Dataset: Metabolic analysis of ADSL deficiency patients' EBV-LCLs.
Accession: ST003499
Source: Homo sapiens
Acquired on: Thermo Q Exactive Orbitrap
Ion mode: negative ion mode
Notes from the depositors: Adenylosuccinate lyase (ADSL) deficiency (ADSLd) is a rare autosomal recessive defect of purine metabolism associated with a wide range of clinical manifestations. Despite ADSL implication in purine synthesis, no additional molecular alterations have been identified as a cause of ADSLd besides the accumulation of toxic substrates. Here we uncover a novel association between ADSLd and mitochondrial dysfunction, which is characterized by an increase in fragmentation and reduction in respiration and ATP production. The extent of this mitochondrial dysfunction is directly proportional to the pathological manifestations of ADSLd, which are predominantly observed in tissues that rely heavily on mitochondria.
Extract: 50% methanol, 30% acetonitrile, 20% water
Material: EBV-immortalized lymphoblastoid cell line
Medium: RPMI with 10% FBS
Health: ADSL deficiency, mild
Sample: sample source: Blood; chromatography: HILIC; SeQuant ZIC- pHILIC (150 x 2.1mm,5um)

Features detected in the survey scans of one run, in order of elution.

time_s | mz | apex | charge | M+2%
699 | 349.162 | 3.4e5 | 1 | -
699 | 225.062 | 3.1e5 | - | -
699 | 278.982 | 1.5e5 | - | -
699 | 177.041 | 1.5e5 | - | -
699 | 239.077 | 1.2e5 | - | -
699 | 170.082 | 1.0e5 | - | -
699 | 269.088 | 9.5e4 | - | -
699 | 307.003 | 8.3e4 | - | -
699 | 141.056 | 7.8e4 | - | -
699 | 325.126 | 7.2e4 | - | -
699 | 223.046 | 7.0e4 | - | -
699 | 220.083 | 6.4e4 | - | -
699 | 207.088 | 6.1e4 | - | -
699 | 241.108 | 5.3e4 | - | -
700 | 260.980 | 5.7e5 | - | -
700 | 417.189 | 4.0e5 | 1 | -
700 | 222.062 | 2.6e5 | - | -
700 | 241.031 | 2.2e5 | - | -
700 | 99.009 | 1.9e5 | - | -
700 | 392.566 | 1.9e5 | - | -
700 | 125.024 | 1.8e5 | - | -
700 | 239.023 | 1.7e5 | - | -
700 | 221.012 | 1.7e5 | - | -
700 | 235.014 | 1.1e5 | - | -
700 | 219.048 | 1.0e5 | - | -
700 | 124.007 | 9.0e4 | - | -
700 | 221.150 | 8.3e4 | - | -
700 | 313.045 | 7.6e4 | - | -
700 | 209.067 | 6.8e4 | - | -
701 | 188.093 | 1.7e5 | - | -
701 | 179.031 | 1.6e5 | - | -
701 | 78.959 | 1.5e5 | - | -
701 | 245.028 | 1.2e5 | - | -
701 | 179.067 | 9.0e4 | - | -
701 | 644.023 | 8.3e4 | - | -
701 | 317.000 | 8.1e4 | - | -
701 | 206.067 | 7.7e4 | - | -
701 | 207.051 | 6.7e4 | - | -
701 | 209.082 | 6.1e4 | - | -
701 | 179.071 | 5.8e4 | - | -
702 | 210.029 | 5.9e5 | - | -
702 | 136.991 | 2.0e5 | - | -
702 | 672.022 | 1.4e5 | - | -
702 | 232.010 | 8.1e4 | - | -
702 | 257.034 | 7.5e4 | - | -
704 | 650.040 | 3.8e5 | - | -
704 | 293.176 | 1.4e5 | - | -
704 | 639.049 | 1.4e5 | - | -
704 | 238.109 | 1.4e5 | - | -
704 | 159.030 | 1.2e5 | - | -
704 | 219.167 | 1.0e5 | - | -
704 | 756.003 | 7.7e4 | - | -
704 | 245.103 | 7.6e4 | - | -
704 | 244.119 | 6.9e4 | - | -
704 | 712.041 | 6.4e4 | - | -
704 | 145.087 | 6.4e4 | - | -
704 | 257.103 | 5.8e4 | - | -
704 | 494.048 | 5.1e4 | - | -
704 | 297.135 | 5.0e4 | - | -
704 | 299.114 | 4.9e4 | - | -
705 | 94.993 | 1.4e5 | - | -
705 | 219.165 | 1.1e5 | - | -
705 | 120.046 | 7.0e4 | - | -
705 | 628.558 | 6.8e4 | - | -
705 | 411.090 | 6.5e4 | - | -
705 | 260.129 | 5.8e4 | - | -
705 | 255.088 | 5.2e4 | - | -
706 | 202.072 | 1.3e5 | - | -
706 | 273.038 | 9.0e4 | - | -
706 | 160.025 | 5.7e4 | - | -
706 | 315.058 | 5.4e4 | - | -
706 | 183.066 | 5.2e4 | - | -
708 | 122.968 | 1.5e5 | - | -
708 | 93.019 | 8.5e4 | - | -
708 | 108.022 | 6.4e4 | - | -
709 | 134.047 | 5.6e5 | - | -
709 | 613.141 | 4.4e5 | 1 | -
709 | 154.051 | 5.1e4 | - | -
710 | 80.917 | 3.2e5 | - | -
710 | 334.897 | 1.6e5 | - | -
710 | 294.904 | 1.3e5 | - | -
710 | 262.908 | 1.1e5 | - | -
710 | 310.902 | 7.0e4 | - | -
711 | 173.957 | 5.0e5 | 1 | -
711 | 184.968 | 2.6e5 | - | -
711 | 235.954 | 2.6e5 | - | -
711 | 140.919 | 1.5e5 | - | -
711 | 166.957 | 1.4e5 | - | -
711 | 94.993 | 1.0e5 | - | -
711 | 208.935 | 9.7e4 | - | -
711 | 180.813 | 8.9e4 | - | -
711 | 400.868 | 7.2e4 | - | -
711 | 116.960 | 7.2e4 | - | -
711 | 94.978 | 7.2e4 | - | -
711 | 283.078 | 5.1e4 | - | -
713 | 232.925 | 5.9e5 | - | -
713 | 95.980 | 5.8e5 | - | -
713 | 156.943 | 2.8e5 | - | -
713 | 222.915 | 1.9e5 | - | -
713 | 176.817 | 1.1e5 | - | -
713 | 328.880 | 9.9e4 | - | -
713 | 233.925 | 9.4e4 | - | -
713 | 268.925 | 7.9e4 | - | -
713 | 234.922 | 7.5e4 | - | -
713 | 312.915 | 7.5e4 | - | -
713 | 369.023 | 7.4e4 | - | -
713 | 112.052 | 5.6e4 | - | -
714 | 105.936 | 5.3e5 | - | -
714 | 195.906 | 3.2e5 | - | -
714 | 126.905 | 1.4e5 | - | -
714 | 267.958 | 1.3e5 | - | -
714 | 117.929 | 1.1e5 | - | -
714 | 139.023 | 7.6e4 | - | -
714 | 99.926 | 6.1e4 | - | -
714 | 149.061 | 6.0e4 | - | -
714 | 147.066 | 5.8e4 | - | -
714 | 134.865 | 5.6e4 | - | -
714 | 266.741 | 5.2e4 | - | -
715 | 272.884 | 2.7e5 | - | -
715 | 146.966 | 1.5e5 | - | -
715 | 252.884 | 1.4e5 | - | -
715 | 201.986 | 1.2e5 | - | -
715 | 192.912 | 9.4e4 | - | -
715 | 307.951 | 8.7e4 | - | -
715 | 222.765 | 8.6e4 | - | -
715 | 196.903 | 7.5e4 | - | -
715 | 180.004 | 6.6e4 | - | -
715 | 112.999 | 4.8e4 | - | -
716 | 78.919 | 2.7e5 | - | -
716 | 161.994 | 1.7e5 | - | -
716 | 142.917 | 1.6e5 | - | -
716 | 254.882 | 1.5e5 | - | -
716 | 313.931 | 1.1e5 | - | -
716 | 273.883 | 7.6e4 | - | -
716 | 264.909 | 7.1e4 | - | -
716 | 223.994 | 6.6e4 | - | -
718 | 224.916 | 1.4e5 | - | -
718 | 219.062 | 1.4e5 | - | -
718 | 118.918 | 1.1e5 | - | -
718 | 217.989 | 9.6e4 | - | -
718 | 103.015 | 5.8e4 | - | -
719 | 158.944 | 2.7e5 | - | -
719 | 172.025 | 2.3e5 | - | -
719 | 111.009 | 1.3e5 | - | -
719 | 175.025 | 1.2e5 | - | -
719 | 94.993 | 1.1e5 | - | -
719 | 134.961 | 1.1e5 | - | -
719 | 182.997 | 1.1e5 | - | -
719 | 192.920 | 9.9e4 | - | -
719 | 163.025 | 8.6e4 | - | -
719 | 231.051 | 5.8e4 | - | -
719 | 205.035 | 5.0e4 | - | -
720 | 229.012 | 2.7e5 | - | -
720 | 259.971 | 1.3e5 | - | -
720 | 168.981 | 9.3e4 | - | -
720 | 201.990 | 8.9e4 | - | -
720 | 140.986 | 8.0e4 | - | -
720 | 268.740 | 5.2e4 | - | -
720 | 208.098 | 5.1e4 | - | -
722 | 197.895 | 4.3e5 | - | -
722 | 178.884 | 2.3e5 | - | -
722 | 448.005 | 2.2e5 | - | -
722 | 71.014 | 2.0e5 | - | -
722 | 216.981 | 2.0e5 | - | -
722 | 194.900 | 1.9e5 | - | -
722 | 145.123 | 1.6e5 | - | -
722 | 199.007 | 1.5e5 | - | -
722 | 298.963 | 1.5e5 | - | -
722 | 326.989 | 1.3e5 | - | -
722 | 554.823 | 7.5e4 | - | -
723 | 220.900 | 1.3e5 | - | -
723 | 335.966 | 8.8e4 | - | -
724 | 169.850 | 4.6e5 | - | -
724 | 134.061 | 2.0e5 | - | -
724 | 72.993 | 1.1e5 | - | -
725 | 71.014 | 4.6e5 | - | -
725 | 80.965 | 4.5e5 | - | -
725 | 133.030 | 3.8e5 | - | -
725 | 133.008 | 2.4e5 | - | -
725 | 125.900 | 2.3e5 | - | -
725 | 420.022 | 2.0e5 | - | -
725 | 102.020 | 1.6e5 | - | -
725 | 132.972 | 1.2e5 | - | -
727 | 322.045 | 5.9e5 | - | -
727 | 621.977 | 3.6e5 | - | -
727 | 514.825 | 1.5e5 | - | -
727 | 328.968 | 1.4e5 | - | -
727 | 719.954 | 1.3e5 | - | -
727 | 545.982 | 1.3e5 | - | -
728 | 167.852 | 3.4e5 | - | -
728 | 643.959 | 1.5e5 | - | -
728 | 513.823 | 9.5e4 | - | -
728 | 624.802 | 7.9e4 | - | -
729 | 78.952 | 1.3e5 | - | -
730 | 534.805 | 2.9e5 | - | -
730 | 176.928 | 2.8e5 | - | -
730 | 357.000 | 2.8e5 | - | -
730 | 171.848 | 1.7e5 | - | -
730 | 91.988 | 6.3e4 | - | -
732 | 96.944 | 2.6e5 | - | -
732 | 96.995 | 2.4e5 | - | -
732 | 428.847 | 2.1e5 | - | -
732 | 395.845 | 6.0e4 | - | -
733 | 259.022 | 5.4e5 | - | -
733 | 80.965 | 4.3e5 | - | -
733 | 280.036 | 5.8e4 | - | -
733 | 365.858 | 5.7e4 | - | -
734 | 232.894 | 4.1e5 | - | -
734 | 156.936 | 1.5e5 | - | -
734 | 185.902 | 1.5e5 | - | -
735 | 152.986 | 6.1e5 | - | -
735 | 586.855 | 4.9e5 | - | -
735 | 432.857 | 3.5e5 | - | -
735 | 256.910 | 3.0e5 | - | -
735 | 392.905 | 1.5e5 | - | -
735 | 199.134 | 1.2e5 | - | -
735 | 316.910 | 7.5e4 | - | -
735 | 218.933 | 7.3e4 | - | -
735 | 454.814 | 5.0e4 | - | -
737 | 608.837 | 4.6e5 | - | -
737 | 194.973 | 3.9e5 | - | -
737 | 96.996 | 3.1e5 | - | -
737 | 116.035 | 2.6e5 | - | -
737 | 152.035 | 2.2e5 | - | -
737 | 684.832 | 1.8e5 | - | -
737 | 194.968 | 1.3e5 | - | -
737 | 296.869 | 1.3e5 | - | -
737 | 652.757 | 1.2e5 | - | -
737 | 176.911 | 7.9e4 | - | -
738 | 356.862 | 3.6e5 | - | -
738 | 176.943 | 3.2e5 | - | -
738 | 176.928 | 2.7e5 | - | -
738 | 404.054 | 1.8e5 | - | -
738 | 232.903 | 1.4e5 | - | -
738 | 543.031 | 1.1e5 | - | -
738 | 315.880 | 7.4e4 | - | -
738 | 145.087 | 6.1e4 | - | -
739 | 308.058 | 5.5e5 | - | -
739 | 194.954 | 5.4e5 | - | -
739 | 255.913 | 3.8e5 | - | -
739 | 136.950 | 2.4e5 | - | -
739 | 330.871 | 2.3e5 | - | -
739 | 272.924 | 1.8e5 | - | -
739 | 436.828 | 1.7e5 | - | -
739 | 164.957 | 1.2e5 | - | -
739 | 755.803 | 7.0e4 | - | -
740 | 180.952 | 6.2e5 | - | -
740 | 394.847 | 5.5e5 | - | -
740 | 195.951 | 3.0e5 | - | -
740 | 194.959 | 2.5e5 | - | -
740 | 330.880 | 1.1e5 | - | -
740 | 92.996 | 1.1e5 | - | -
740 | 113.036 | 5.9e4 | - | -
742 | 252.925 | 2.9e5 | - | -
742 | 189.052 | 2.2e5 | - | -
742 | 276.895 | 2.2e5 | - | -
742 | 474.813 | 2.1e5 | - | -
742 | 256.918 | 1.7e5 | - | -
742 | 176.951 | 1.6e5 | - | -
742 | 406.035 | 1.6e5 | - | -
742 | 804.792 | 1.5e5 | - | -
742 | 364.945 | 1.4e5 | - | -
742 | 335.102 | 5.9e4 | - | -
742 | 129.039 | 5.0e4 | - | -
743 | 352.891 | 3.3e5 | - | -
743 | 234.914 | 3.2e5 | - | -
743 | 454.839 | 2.3e5 | - | -
743 | 177.940 | 1.3e5 | - | -
743 | 415.846 | 1.3e5 | - | -
743 | 141.067 | 1.1e5 | - | -
743 | 195.021 | 1.1e5 | - | -
743 | 336.877 | 1.1e5 | - | -
743 | 174.951 | 7.2e4 | - | -
743 | 554.780 | 5.5e4 | - | -
744 | 117.019 | 4.8e5 | - | -
744 | 175.947 | 4.4e5 | - | -
744 | 241.012 | 3.2e5 | - | -
744 | 96.943 | 3.0e5 | - | -
744 | 632.782 | 1.7e5 | - | -
744 | 316.869 | 1.3e5 | - | -
744 | 166.051 | 1.1e5 | - | -
744 | 194.922 | 1.1e5 | - | -
744 | 526.825 | 1.1e5 | - | -
744 | 298.047 | 1.1e5 | - | -
744 | 294.906 | 1.0e5 | - | -
744 | 144.030 | 6.0e4 | - | -
744 | 237.902 | 5.1e4 | - | -
745 | 146.046 | 3.4e5 | - | -
745 | 535.038 | 2.1e5 | - | -
745 | 338.989 | 1.8e5 | - | -
745 | 290.988 | 9.3e4 | - | -
745 | 174.041 | 5.5e4 | - | -
747 | 90.028 | 4.8e4 | - | -
748 | 96.982 | 3.8e5 | - | -
748 | 706.814 | 2.4e5 | - | -
748 | 663.026 | 1.7e5 | - | -
748 | 88.004 | 1.4e5 | - | -
748 | 323.029 | 9.8e4 | - | -
749 | 685.008 | 2.0e5 | - | -
749 | 96.953 | 1.8e5 | - | -
749 | 96.988 | 1.7e5 | - | -
749 | 173.082 | 1.1e5 | - | -
749 | 111.045 | 9.3e4 | - | -
750 | 387.011 | 2.7e5 | - | -
750 | 587.030 | 2.2e5 | - | -
750 | 125.900 | 2.1e5 | - | -
750 | 132.946 | 1.8e5 | - | -
750 | 146.025 | 1.4e5 | - | -
750 | 118.051 | 1.0e5 | - | -
750 | 72.009 | 8.3e4 | - | -
750 | 194.925 | 7.8e4 | - | -
750 | 414.887 | 5.0e4 | - | -
752 | 78.955 | 6.9e4 | - | -
753 | 125.097 | 1.2e5 | - | -
753 | 782.985 | 1.2e5 | - | -
753 | 155.108 | 1.1e5 | - | -
753 | 296.895 | 8.1e4 | - | -
754 | 161.046 | 2.0e5 | - | -
754 | 158.127 | 1.6e5 | - | -
754 | 122.025 | 1.4e5 | - | -
754 | 172.142 | 8.8e4 | - | -
755 | 289.116 | 3.7e5 | - | -
755 | 213.186 | 1.1e5 | - | -
755 | 284.268 | 1.1e5 | - | -
755 | 120.046 | 6.9e4 | - | -
757 | 142.051 | 4.0e5 | - | -
757 | 175.036 | 3.6e5 | - | -
757 | 132.030 | 2.5e5 | - | -
757 | 826.773 | 1.4e5 | - | -
757 | 141.056 | 1.2e5 | - | -
757 | 454.814 | 6.7e4 | - | -
758 | 73.030 | 5.1e5 | - | -
758 | 460.029 | 1.7e5 | - | -
758 | 196.929 | 1.2e5 | - | -
758 | 94.030 | 9.9e4 | - | -
758 | 153.092 | 9.7e4 | - | -
758 | 185.902 | 9.3e4 | - | -
758 | 239.129 | 9.0e4 | - | -
758 | 103.004 | 8.1e4 | - | -
759 | 99.009 | 1.1e5 | - | -
759 | 180.522 | 1.1e5 | - | -
759 | 294.872 | 8.8e4 | - | -
759 | 194.977 | 8.7e4 | - | -
759 | 102.020 | 8.2e4 | - | -
759 | 145.014 | 7.4e4 | - | -
759 | 280.983 | 6.3e4 | - | -
760 | 96.980 | 4.8e5 | - | -
760 | 319.044 | 2.3e5 | - | -
760 | 272.000 | 1.1e5 | - | -
760 | 220.900 | 9.4e4 | - | -
760 | 92.026 | 7.9e4 | - | -
760 | 417.021 | 7.4e4 | - | -
760 | 159.103 | 7.0e4 | - | -
762 | 239.060 | 1.4e5 | - | -
762 | 619.827 | 6.8e4 | - | -
762 | 124.002 | 6.5e4 | - | -
763 | 630.819 | 2.9e5 | - | -
763 | 728.797 | 1.6e5 | - | -
763 | 750.778 | 8.2e4 | - | -
763 | 777.783 | 7.3e4 | - | -
763 | 717.806 | 6.4e4 | - | -
764 | 532.842 | 3.2e5 | - | -
764 | 434.865 | 2.3e5 | - | -
764 | 219.187 | 1.2e5 | - | -
764 | 652.801 | 1.1e5 | - | -
764 | 215.002 | 6.2e4 | - | -
764 | 581.830 | 5.6e4 | - | -
765 | 471.078 | 3.8e5 | - | -
765 | 95.025 | 1.0e5 | - | -
765 | 149.009 | 7.6e4 | - | -
767 | 73.030 | 4.7e5 | - | -
767 | 259.023 | 4.3e5 | - | -
767 | 87.009 | 4.0e5 | - | -
767 | 98.967 | 3.2e5 | - | -
767 | 186.046 | 1.9e5 | - | -
767 | 357.000 | 1.2e5 | - | -
767 | 569.055 | 8.3e4 | - | -
767 | 152.072 | 8.2e4 | - | -
767 | 198.023 | 7.3e4 | - | -
768 | 241.058 | 7.2e4 | - | -
768 | 135.945 | 7.0e4 | - | -
768 | 574.798 | 5.5e4 | - | -
768 | 227.129 | 5.4e4 | - | -
768 | 169.123 | 5.3e4 | - | -
769 | 275.089 | 1.4e5 | - | -
769 | 223.028 | 1.0e5 | - | -
770 | 98.956 | 2.9e5 | - | -
770 | 500.973 | 2.4e5 | - | -
770 | 74.025 | 1.8e5 | - | -
770 | 135.082 | 1.3e5 | - | -
770 | 241.218 | 8.6e4 | - | -
770 | 196.933 | 8.4e4 | - | -
770 | 249.171 | 8.0e4 | - | -
770 | 96.984 | 7.5e4 | - | -
770 | 310.994 | 5.6e4 | - | -
772 | 216.981 | 2.7e5 | - | -
772 | 184.958 | 2.4e5 | - | -
772 | 199.007 | 1.8e5 | - | -
772 | 652.048 | 1.2e5 | - | -
772 | 122.033 | 9.0e4 | - | -
